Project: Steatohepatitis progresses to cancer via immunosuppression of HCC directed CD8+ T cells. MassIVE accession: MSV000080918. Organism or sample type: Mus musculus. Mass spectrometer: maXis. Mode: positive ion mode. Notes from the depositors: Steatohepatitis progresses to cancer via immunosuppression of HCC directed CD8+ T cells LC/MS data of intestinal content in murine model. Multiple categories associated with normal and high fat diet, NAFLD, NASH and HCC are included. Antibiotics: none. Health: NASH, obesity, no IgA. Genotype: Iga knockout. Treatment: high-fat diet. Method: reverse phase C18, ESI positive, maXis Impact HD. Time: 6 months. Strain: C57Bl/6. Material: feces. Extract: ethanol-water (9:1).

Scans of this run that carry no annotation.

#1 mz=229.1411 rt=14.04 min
m/z = 119.9924 149.0761 163.9658 171.0514 171.9936 181.9724 186.1237 186.9834 187.0902 204.9992 213.1150 214.9977 229.1424
Abundance = 8 6 16 5 5 7 5 6 6 4 5 6 100

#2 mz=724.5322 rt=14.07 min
m/z = 164.0046 184.0731 203.1846 279.2693 361.2731 362.2773 364.2595 365.2646 381.0044 542.4977 543.4957 583.5054 584.5090 653.5505 654.5302 666.4810 667.4865 685.4421 721.5922 722.4775 722.5997 724.5386
Abundance = 3 3 4 7 30 14 11 3 3 4 7 11 3 4 6 15 4 5 8 9 3 100

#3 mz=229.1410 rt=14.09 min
m/z = 119.9736 129.9756 131.9626 145.9511 163.9628 165.9657 186.9795 190.0925 190.8942 205.9710 212.1271 229.1414
Abundance = 11 6 6 5 6 6 9 6 6 7 3 100

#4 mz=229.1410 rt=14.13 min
m/z = 91.9759 119.9753 121.9650 149.0751 163.9698 165.9614 171.0815 171.9984 188.9753 189.1148 205.0331 229.1427
Abundance = 5 5 7 11 4 4 4 7 5 8 13 100

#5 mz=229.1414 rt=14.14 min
m/z = 119.9711 145.9558 148.0830 163.9259 163.9647 171.9859 173.9836 189.1133 200.1227 227.1225 229.1400
Abundance = 6 7 5 4 6 4 6 10 6 3 100

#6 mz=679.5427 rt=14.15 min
m/z = 102.1184 168.1530 193.1250 308.2634 339.2473 471.2322 476.3235 497.3672 537.4996 538.4875 608.5106 608.5440 610.5063 611.4920 613.5240 631.2888 632.4308 676.5172 677.4376 677.4727 677.5234 679.5415
Abundance = 4 5 5 7 4 4 5 5 28 7 4 6 4 6 4 4 6 5 7 9 4 100

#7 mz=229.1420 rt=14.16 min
m/z = 95.0048 118.9661 119.9770 120.9722 142.9852 145.9500 148.9776 149.0669 163.9523 164.9598 173.0757 181.9769 184.8887 186.9795 205.0086 205.9952 229.1415
Abundance = 8 4 5 6 9 9 19 8 9 7 9 11 6 11 8 7 100

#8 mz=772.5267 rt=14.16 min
m/z = 120.9559 164.0069 171.0420 313.2791 385.2760 412.2692 610.5294 631.5043 633.5283 634.4924 635.5012 712.5388 725.4619 729.4835 730.4838 768.4924 769.4395 769.5017 769.5900 770.5079 770.6469 772.5310
Abundance = 6 30 5 5 6 5 5 11 9 5 7 7 5 27 15 21 9 30 7 24 7 100

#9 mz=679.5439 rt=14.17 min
m/z = 123.0387 188.0250 215.0240 243.2146 313.2661 344.2374 372.2599 374.2817 399.2987 533.4277 537.4857 538.4901 539.4932 543.4623 557.3597 594.9057 614.5258 631.4089 677.4179 677.4729 677.5498 679.5439
Abundance = 3 3 3 3 3 4 4 6 4 3 8 13 5 3 3 3 4 4 8 4 3 100

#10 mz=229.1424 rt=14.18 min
m/z = 119.9732 129.9695 134.9622 145.9531 148.9823 158.9723 163.9604 165.9644 186.9843 205.0033 205.9438 211.1271 229.1399
Abundance = 15 8 10 10 11 8 24 9 7 5 7 14 100

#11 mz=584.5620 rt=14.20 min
m/z = 81.0684 97.0985 249.2704 264.2662 265.2667 282.2806 298.3190 300.2852 318.3020 326.2784 327.2944 548.5609 549.5426 565.5417 566.5462 567.5553 581.0256 581.3705 582.3457 582.4808 582.5543 584.5649
Abundance = 7 5 6 14 10 19 5 14 10 5 5 6 6 6 28 9 6 16 6 7 6 100

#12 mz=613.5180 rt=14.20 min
m/z = 165.1604 219.2108 221.1158 223.1266 224.1363 284.2406 314.2763 352.2296 392.2857 490.4099 571.9510 575.5355 607.2273 610.2904 610.4857 610.6549 610.7740 611.3657 611.4243 611.4941 611.6531 613.5225
Abundance = 3 3 3 7 3 3 3 3 4 3 3 3 3 3 24 4 3 6 3 46 3 100

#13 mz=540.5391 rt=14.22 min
m/z = 97.1024 122.8345 256.2361 256.2683 264.2666 265.2789 266.2856 267.2940 284.2890 300.2524 302.3081 330.9295 460.3644 520.4974 522.4238 522.5330 523.5349 537.2644 537.3445 538.3555 538.5315 540.5370
Abundance = 9 9 10 10 26 8 12 8 20 7 10 9 15 16 9 29 9 10 16 10 8 100

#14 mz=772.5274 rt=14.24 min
m/z = 120.9615 164.0075 167.9789 185.1304 399.2236 425.2391 463.2119 632.5016 633.4899 635.5405 637.5302 674.4152 729.4866 730.4754 746.5269 768.5046 768.6064 769.4218 769.4991 769.5951 770.5094 772.5298
Abundance = 7 16 16 6 6 9 7 8 6 9 8 7 47 21 11 25 7 7 37 11 24 100

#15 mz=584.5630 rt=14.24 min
m/z = 76.0366 81.0667 129.0864 161.8950 245.9762 251.2323 252.2691 264.2734 265.2862 300.2867 326.2805 327.2809 344.2895 558.3897 566.5587 567.5800 581.3779 581.4546 582.3687 582.4573 582.5070 584.5635
Abundance = 13 9 10 15 10 12 10 31 12 30 24 17 24 11 19 11 35 13 19 11 11 100

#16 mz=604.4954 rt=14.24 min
m/z = 97.1011 165.1264 193.0820 197.0110 229.0022 245.2219 307.2704 349.2658 365.2269 435.2480 523.4354 534.1357 562.9843 565.4494 571.4966 589.5167 601.4820 601.5307 602.4936 602.5576 602.7487 604.4930
Abundance = 4 5 5 4 6 4 6 6 8 4 6 4 5 5 4 6 18 8 10 9 4 100

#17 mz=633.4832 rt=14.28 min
m/z = 97.0615 119.1184 241.1106 278.7415 307.2454 308.2785 324.2029 330.2516 356.1974 357.0725 377.2804 559.2659 562.5120 563.5269 565.4615 615.5369 630.5165 630.5594 631.4131 631.4626 631.5214 633.4830
Abundance = 3 4 3 4 3 3 4 3 3 3 3 3 12 5 3 3 14 8 13 14 21 100

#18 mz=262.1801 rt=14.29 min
m/z = 144.9819 149.9696 170.9931 179.1044 180.1080 181.0034 219.9843 243.8771 262.1772
Abundance = 16 19 18 22 22 25 17 17 100

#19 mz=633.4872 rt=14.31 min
m/z = 123.1173 134.0990 151.1155 189.1570 201.0216 234.9881 255.1343 263.2464 307.2588 324.2010 325.2132 330.2542 559.3947 563.5337 630.3583 630.5049 630.5826 631.3803 631.4638 631.5181 631.6102 633.4880
Abundance = 7 4 4 3 3 4 3 4 3 3 5 7 3 4 4 15 4 5 21 20 5 100

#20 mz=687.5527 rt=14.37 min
m/z = 108.0845 123.0484 213.2178 273.1614 285.1465 362.2398 363.2502 405.1983 418.2264 487.4124 549.4853 589.3586 609.0328 621.4777 667.8033 684.4283 684.5375 685.3112 685.4362 685.5389 685.8618 687.5541
Abundance = 3 4 3 3 2 2 3 2 3 7 3 2 3 3 2 6 4 3 4 26 3 100

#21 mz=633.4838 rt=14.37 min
m/z = 132.0136 203.0265 227.2817 241.1198 247.2394 268.1969 291.2233 311.2994 324.2082 330.2545 362.2870 501.4532 555.5205 565.4574 586.6483 589.6165 613.5135 630.5037 631.4717 631.5215 631.6175 633.4838
Abundance = 6 6 5 5 6 4 4 4 5 10 4 4 4 6 5 6 4 23 16 39 4 100

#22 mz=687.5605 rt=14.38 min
m/z = 101.0705 117.0951 223.1265 262.2245 371.2097 421.3011 456.3942 463.4247 520.2378 546.4161 583.4683 595.5261 597.4734 649.4287 668.4910 684.4226 684.5543 685.3880 685.4349 685.4788 685.5383 687.5556
Abundance = 7 3 4 4 3 3 3 3 2 3 2 2 3 4 3 3 6 5 6 3 16 100

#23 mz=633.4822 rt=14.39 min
m/z = 84.8884 95.0850 101.0696 123.0425 217.1942 253.1256 267.1363 271.2264 311.3105 352.2903 359.2914 389.2952 553.4340 560.4948 572.5636 613.5322 629.9417 630.5214 631.4671 631.5193 631.7629 633.4851
Abundance = 7 8 5 6 7 7 8 6 5 6 7 6 7 6 6 11 5 10 22 24 9 100

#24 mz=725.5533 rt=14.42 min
m/z = 109.0985 119.0836 146.9836 177.1264 191.1795 313.2617 361.2746 362.2825 364.2643 441.2404 484.2893 542.5007 543.5013 583.5123 584.5067 666.4235 666.4900 667.5027 722.4792 722.5598 722.7559 723.4686
Abundance = 25 22 31 23 18 19 100 33 27 19 26 61 22 43 63 19 68 26 80 29 20 64

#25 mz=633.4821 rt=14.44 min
m/z = 83.0470 97.0762 102.1202 128.9470 201.0866 267.1312 282.2807 324.2032 326.2201 386.9364 565.4709 588.5279 609.0466 630.4188 630.5148 630.6122 630.7006 631.3939 631.4236 631.4706 631.5278 633.4822
Abundance = 3 3 3 3 3 5 3 11 6 5 5 4 3 4 9 4 6 4 4 8 19 100

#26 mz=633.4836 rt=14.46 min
m/z = 116.9933 123.1034 145.0245 172.8225 224.1584 249.1193 255.1246 324.2069 347.2645 349.3029 358.2858 444.3491 565.4545 567.4714 605.4507 630.4555 630.5162 631.2623 631.3890 631.4288 631.5194 633.4844
Abundance = 3 3 4 3 4 3 3 5 2 3 2 3 4 3 3 2 10 3 2 5 13 100

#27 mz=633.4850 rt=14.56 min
m/z = 101.0688 102.1252 132.9353 160.0540 214.0903 226.9486 241.0929 241.1205 267.1347 309.2943 315.1960 324.2027 327.2151 430.9187 432.8423 604.3479 630.5065 630.5649 631.3970 631.4523 631.5298 633.4829
Abundance = 5 3 2 2 2 2 2 5 6 3 2 7 2 3 2 2 7 4 5 4 9 100

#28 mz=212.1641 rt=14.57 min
m/z = 125.0959 129.0433 130.0839 146.0836 148.9764 156.1035 162.9916 171.1949 172.9862 181.0780 189.0067 195.1326 212.1659
Abundance = 29 9 42 17 10 12 45 11 12 13 17 19 100

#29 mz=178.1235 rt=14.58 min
m/z = 119.0477 161.1000 163.1298 178.1256
Abundance = 14 6 5 100

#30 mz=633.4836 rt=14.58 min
m/z = 101.0697 134.0980 144.0633 160.0440 189.1683 226.9466 227.1011 229.1123 232.8936 266.7719 267.1349 305.0417 324.2096 325.2011 332.2640 352.2489 537.5410 567.4835 630.4850 631.4750 631.5308 633.4832
Abundance = 7 2 4 2 3 5 7 2 2 2 5 2 5 3 2 2 3 6 6 6 9 100

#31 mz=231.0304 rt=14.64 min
m/z = 148.0843 148.9765 149.9763 150.9755 158.9728 160.9700 162.9897 171.9932 172.9941 173.9909 180.9959 189.0253 189.1100 190.0041 231.0313
Abundance = 3 50 3 18 13 2 2 100 6 14 2 3 5 7 23

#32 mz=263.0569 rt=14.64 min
m/z = 121.9638 123.9642 124.0831 138.9896 141.9762 144.9808 146.9769 148.0620 162.9908 164.9889 179.0130 181.0033 182.9992 184.0043 203.0253 204.0179 206.0174 216.0837 245.1408 246.1539 261.1281 263.0569
Abundance = 24 6 4 7 5 53 9 5 9 10 6 100 17 6 5 65 16 5 7 6 5 11

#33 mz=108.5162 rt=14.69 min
m/z = 76.9987 77.9958 80.9279 81.9975 86.0049 86.9320 87.0027 88.0032 95.0101 96.0091 97.0077 98.0140 98.9458 99.0141 100.9397 105.0144
Abundance = 3 3 2 3 28 4 100 5 10 50 12 26 6 4 3 4

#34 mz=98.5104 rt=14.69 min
m/z = 77.9933 78.9945 82.9952 86.0032 87.0022 87.0719 88.0015 90.0161 90.9909 94.0923 95.0106 96.0080 97.0074
Abundance = 3 6 6 6 100 3 17 10 8 10 8 43 39

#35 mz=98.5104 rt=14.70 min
m/z = 75.9320 77.9970 86.0057 87.0021 88.0031 88.9987 90.9432 95.0108 96.0079 97.0072
Abundance = 2 9 3 100 10 3 3 9 80 49

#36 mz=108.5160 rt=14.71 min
m/z = 77.9956 80.9347 85.0513 86.0068 87.0016 88.0005 88.9411 90.9469 94.9957 95.0107 96.0074 96.8938 96.9911 97.0113 97.9476 98.0118 98.9468 99.0125 99.9488 100.9383 105.0116
Abundance = 5 6 2 3 100 3 3 6 3 7 72 4 3 5 4 22 3 8 4 4 12

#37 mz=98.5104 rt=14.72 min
m/z = 77.9973 78.9967 86.0038 86.0266 87.0026 88.0048 88.0222 89.0017 90.9446 95.0122 96.0078 97.0074
Abundance = 12 4 5 2 100 7 3 5 3 5 74 36

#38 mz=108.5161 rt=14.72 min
m/z = 77.9959 80.9317 85.0038 86.0037 86.1170 87.0022 88.0033 90.9455 95.0093 96.0081 98.0119 98.9552 99.0093 99.9465 104.0202 105.0143
Abundance = 21 6 3 13 6 100 2 6 14 29 5 3 3 8 5 14

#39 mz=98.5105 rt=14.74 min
m/z = 77.0024 77.9975 82.9925 86.0038 87.0020 88.0021 89.0049 90.9503 95.0086 95.9460 96.0075 97.0083
Abundance = 2 18 2 16 94 11 3 4 7 2 100 23

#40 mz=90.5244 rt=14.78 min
m/z = 77.9964 87.0024 88.0214
Abundance = 8 100 3

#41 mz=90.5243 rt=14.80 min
m/z = 77.9950 87.0019 88.0044 88.0212
Abundance = 11 100 5 9

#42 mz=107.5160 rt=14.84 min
m/z = 86.0052 93.0189 98.8841 98.9423
Abundance = 18 100 14 6

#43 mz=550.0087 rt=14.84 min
m/z = 113.9629 115.9579 117.9594 131.9751 133.9689 151.9808 184.9503 247.9315 470.9896 486.2646 526.0006 526.5052 526.9932 527.4944 528.0012 528.4879 528.9956 537.0021 538.4984 539.5013 540.5042 545.9643
Abundance = 3 19 4 5 17 4 3 2 6 3 7 3 100 25 5 3 3 5 8 4 2 2

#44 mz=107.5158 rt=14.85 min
m/z = 84.9835 85.0043 85.9958 87.0014 93.0196 95.0095 99.0088 104.9968 105.0298
Abundance = 45 45 27 45 36 100 23 27 49

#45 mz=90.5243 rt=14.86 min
m/z = 77.9966 87.0023 88.0034 88.0208
Abundance = 8 100 2 3

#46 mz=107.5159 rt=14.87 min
m/z = 76.9998 84.0126 86.0050 88.9491 92.9640 93.0188 95.0072 96.0038 96.9419 97.0269 100.0226 101.9992 105.0178
Abundance = 64 96 100 29 59 85 79 27 17 26 23 26 30

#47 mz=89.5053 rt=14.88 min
m/z = 77.9966 86.0044 87.0021 88.0038
Abundance = 10 12 100 3

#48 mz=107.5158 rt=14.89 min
m/z = 74.9735 84.0141 86.0057 86.9998 93.0191 105.0283
Abundance = 28 38 100 24 77 57

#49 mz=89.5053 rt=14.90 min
m/z = 77.9966 82.9937 86.0045 87.0020
Abundance = 12 2 7 100

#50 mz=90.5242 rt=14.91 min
m/z = 77.9960 87.0023 88.0211
Abundance = 9 100 4

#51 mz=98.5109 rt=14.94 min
m/z = 77.9969 82.9943 86.0044 87.0024 88.0036 90.9466 96.0078 97.0090
Abundance = 13 2 6 100 5 6 49 4

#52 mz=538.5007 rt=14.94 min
m/z = 306.7168 313.2098 314.2090 380.2874 392.7952 433.9467 453.9662 478.8462 489.0587 496.3030 496.5406 498.4905 507.4773 507.5039 508.0255 510.0034 510.1318 517.6682 519.0062 519.5073 519.7573 530.5134
Abundance = 10 12 11 12 13 11 15 15 11 11 11 65 14 26 14 100 11 10 72 26 13 10

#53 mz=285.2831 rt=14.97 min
m/z = 84.9574 89.0569 91.0554 93.0680 97.0959 101.0588 123.1153 140.8965 176.9727 199.8675 202.8686 206.0201 219.2125 226.8929 227.9514 231.8752 254.8865 257.0036 257.2484 259.8918 275.2553 280.9237
Abundance = 10 8 9 10 8 9 9 8 8 8 8 10 27 16 8 9 8 11 100 16 26 14

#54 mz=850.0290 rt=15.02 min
m/z = 175.9891 182.9716 245.9397 247.0039 256.9763 259.9528 319.9306 320.9059 327.1757 339.9402 368.9783 431.9503 523.9524 543.9583 563.9156 563.9654 655.9701 675.9811 695.9845 807.9171 808.0023 809.0047
Abundance = 6 6 17 6 11 6 7 7 6 6 6 10 13 9 7 11 12 26 5 5 100 16
